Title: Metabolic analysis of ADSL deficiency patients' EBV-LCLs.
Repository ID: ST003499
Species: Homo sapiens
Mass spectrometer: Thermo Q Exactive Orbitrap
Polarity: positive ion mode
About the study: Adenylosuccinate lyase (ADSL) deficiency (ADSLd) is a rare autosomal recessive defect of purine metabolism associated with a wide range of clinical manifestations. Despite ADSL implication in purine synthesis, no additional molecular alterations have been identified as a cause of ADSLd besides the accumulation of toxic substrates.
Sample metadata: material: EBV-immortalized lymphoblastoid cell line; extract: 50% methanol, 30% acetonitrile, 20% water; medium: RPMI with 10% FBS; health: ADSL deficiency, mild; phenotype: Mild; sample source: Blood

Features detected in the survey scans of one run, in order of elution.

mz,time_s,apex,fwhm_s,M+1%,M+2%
103.039,446,2.2e5,26,-,-
132.066,446,1.9e5,23,-,-
123.078,446,1.8e5,13,-,-
102.068,446,1.3e5,16,-,-
196.097,446,1.0e5,35,-,-
122.087,447,1.4e5,13,-,-
212.033,447,8.2e4,9,-,-
252.189,447,7.9e4,8,-,-
162.133,449,9.3e5,19,-,-
162.121,449,7.0e5,20,-,-
300.202,449,2.2e5,67,-,-
151.033,449,1.6e5,6,-,-
114.055,449,1.6e5,53,-,-
101.060,449,1.3e5,11,-,-
89.079,449,1.3e5,8,-,-
186.221,449,1.1e5,6,-,-
439.382,449,1.1e5,9,-,-
104.107,450,8.1e5,10,-,-
273.167,450,4.4e5,5,-,-
162.167,450,3.7e5,25,-,-
496.420,450,1.9e5,11,-,-
334.172,450,1.8e5,24,-,-
197.117,450,1.4e5,10,-,-
209.092,450,1.0e5,9,-,-
162.169,451,5.6e5,25,-,-
162.098,451,3.3e5,13,-,-
350.326,451,2.1e5,124,-,-
168.065,451,1.5e5,10,-,-
128.107,451,1.0e5,6,-,-
153.066,451,9.6e4,33,-,-
149.100,451,9.1e4,11,-,-
162.171,452,4.4e5,8,-,-
162.126,452,4.0e5,11,-,-
162.124,452,3.8e5,23,-,-
364.342,452,1.7e5,6,-,-
162.130,454,6.0e5,9,-,-
162.085,454,2.9e5,13,-,-
173.092,454,1.4e5,14,-,-
138.055,454,1.3e5,13,-,-
162.056,455,7.0e5,26,-,-
162.101,455,4.5e5,29,-,-
162.053,456,3.3e5,9,-,-
162.058,456,3.0e5,11,-,-
162.138,456,2.3e5,14,-,-
162.128,459,2.5e5,31,-,-
144.066,459,1.5e5,9,-,-
185.117,460,9.3e4,5,-,-
187.999,460,8.5e4,11,-,-
120.102,461,1.6e5,14,-,-
168.123,461,1.5e5,43,-,-
95.024,461,1.3e5,23,-,-
232.127,461,1.2e5,6,-,-
406.203,461,1.2e5,6,-,-
161.092,462,2.6e5,25,-,-
273.167,462,2.0e5,14,-,-
86.096,462,1.9e5,20,-,-
162.087,462,1.5e5,8,-,-
290.161,462,1.4e5,57,-,-
279.101,462,1.2e5,10,-,-
256.175,462,1.1e5,11,-,-
147.124,462,9.4e4,13,-,-
165.120,462,8.1e4,9,-,-
98.984,464,3.2e5,26,-,-
146.111,464,2.6e5,8,-,-
146.123,464,2.6e5,20,-,-
146.135,464,1.8e5,10,-,-
174.112,464,1.5e5,18,-,-
231.143,464,1.3e5,15,-,-
337.177,464,9.0e4,23,-,-
209.154,464,8.9e4,24,-,-
168.113,464,8.5e4,9,-,-
244.191,464,8.5e4,9,-,-
250.988,465,1.5e5,81,-,-
540.447,465,1.4e5,20,-,-
139.050,465,1.4e5,18,-,-
87.044,465,1.3e5,30,-,-
130.123,465,1.1e5,24,-,-
172.169,465,1.1e5,10,-,-
113.071,465,9.6e4,9,-,-
277.089,465,8.9e4,18,-,-
405.200,466,4.5e5,127,-,-
204.087,466,3.0e5,36,-,-
204.123,466,2.5e5,5,-,-
148.122,466,2.4e5,19,-,-
146.100,466,1.8e5,8,-,-
211.144,466,1.7e5,25,-,-
537.165,466,1.2e5,34,-,-
240.135,466,9.5e4,6,-,-
570.456,466,9.5e4,30,-,-
395.356,466,8.8e4,37,-,-
188.958,466,8.2e4,13,-,-
186.222,466,8.1e4,32,-,-
248.170,467,2.4e5,98,-,-
147.115,467,2.0e5,19,-,-
229.141,467,1.4e5,14,-,-
147.022,467,1.0e5,21,-,-
238.165,467,9.5e4,37,-,-
146.125,470,1.3e5,15,-,-
191.103,470,1.1e5,14,-,-
146.098,470,1.0e5,25,-,-
318.900,470,9.3e4,67,-,-
81.045,471,7.3e5,10,-,-
161.137,471,4.2e5,23,-,-
158.118,471,1.0e5,24,-,-
99.055,473,4.1e5,295,-,-
203.139,473,1.3e5,25,-,-
158.096,473,1.1e5,106,-,-
126.055,474,3.8e5,48,-,-
228.084,474,1.3e5,13,-,-
275.258,474,1.2e5,18,-,-
227.139,474,9.7e4,54,-,-
200.201,474,9.3e4,33,-,-
244.079,474,8.9e4,10,-,-
133.076,474,8.8e4,9,-,-
546.487,474,8.5e4,26,-,-
146.136,475,1.7e5,14,-,-
101.060,475,1.5e5,21,-,-
269.111,475,1.1e5,43,-,-
296.150,475,8.9e4,26,-,-
188.027,475,8.8e4,72,-,-
483.408,475,8.1e4,24,-,-
140.071,476,8.5e4,11,-,-
251.164,476,8.5e4,95,-,-
332.999,478,1.6e5,113,-,-
335.157,478,1.5e5,91,-,-
194.129,478,8.9e4,44,-,-
512.415,480,1.1e5,91,-,-
286.201,480,1.0e5,19,-,-
212.064,480,9.6e4,29,-,-
144.927,481,1.9e5,104,-,-
250.010,481,1.1e5,18,-,-
215.023,481,7.9e4,24,-,-
72.081,481,7.9e4,56,-,-
210.017,483,1.6e5,19,-,-
188.035,484,4.7e5,20,-,-
191.093,485,1.4e5,120,-,-
116.107,485,7.8e4,48,-,-
247.079,486,3.6e5,21,-,-
149.027,486,2.9e5,19,-,-
127.087,486,2.8e5,130,-,-
215.125,486,2.4e5,77,-,-
172.170,486,9.5e4,28,-,-
205.068,488,1.0e6,26,7,-
81.045,488,8.8e5,126,-,-
212.126,488,1.3e5,10,-,-
210.170,488,1.3e5,96,-,-
180.102,488,1.1e5,61,-,-
101.068,488,9.1e4,58,-,-
173.081,488,8.9e4,39,-,-
149.071,488,7.8e4,39,-,-
100.039,488,7.8e4,15,-,-
140.070,489,8.1e4,19,-,-
288.144,489,8.0e4,10,-,-
226.107,490,1.0e5,27,-,-
155.118,490,8.2e4,42,-,-
102.128,491,6.2e5,26,-,-
400.244,491,3.6e5,172,-,-
156.102,491,2.7e5,25,-,-
88.112,491,1.8e5,39,-,-
280.165,491,1.3e5,87,-,-
212.109,491,9.4e4,34,-,-
211.108,491,8.5e4,11,-,-
171.105,491,8.3e4,44,-,-
247.129,493,1.6e5,30,-,-
120.102,493,1.4e5,89,-,-
228.269,494,1.2e5,83,-,-
98.984,495,2.8e5,24,-,-
358.050,495,1.3e5,72,-,-
269.039,495,9.9e4,18,-,-
126.091,495,8.7e4,49,-,-
247.058,496,5.1e5,20,-,-
360.047,496,1.1e5,77,-,-
196.097,496,9.2e4,79,-,-
343.234,498,1.8e5,23,-,-
167.107,499,1.1e5,62,-,-
153.091,499,7.9e4,91,-,-
197.089,500,2.4e5,18,-,-
172.120,500,1.8e5,10,-,-
270.181,500,1.6e5,93,-,-
181.122,500,8.2e4,16,-,-
786.162,502,1.1e5,18,-,-
362.023,502,1.0e5,44,-,-
212.033,502,9.6e4,46,-,-
170.118,503,1.4e5,50,-,-
107.070,503,1.1e5,82,-,-
168.066,503,1.1e5,25,-,-
206.102,503,9.6e4,68,-,-
214.117,503,8.4e4,61,-,-
306.129,503,8.1e4,13,-,-
139.050,504,1.6e5,14,-,-
224.186,504,9.8e4,60,-,-
150.091,504,8.0e4,37,-,-
182.118,504,7.8e4,69,-,-
391.284,505,1.7e5,117,-,-
132.066,507,2.1e5,28,-,-
186.124,507,1.9e5,107,-,-
274.910,509,1.5e5,67,-,-
275.135,510,8.1e4,18,-,-
198.112,513,1.6e5,105,-,-
226.068,513,1.3e5,90,-,-
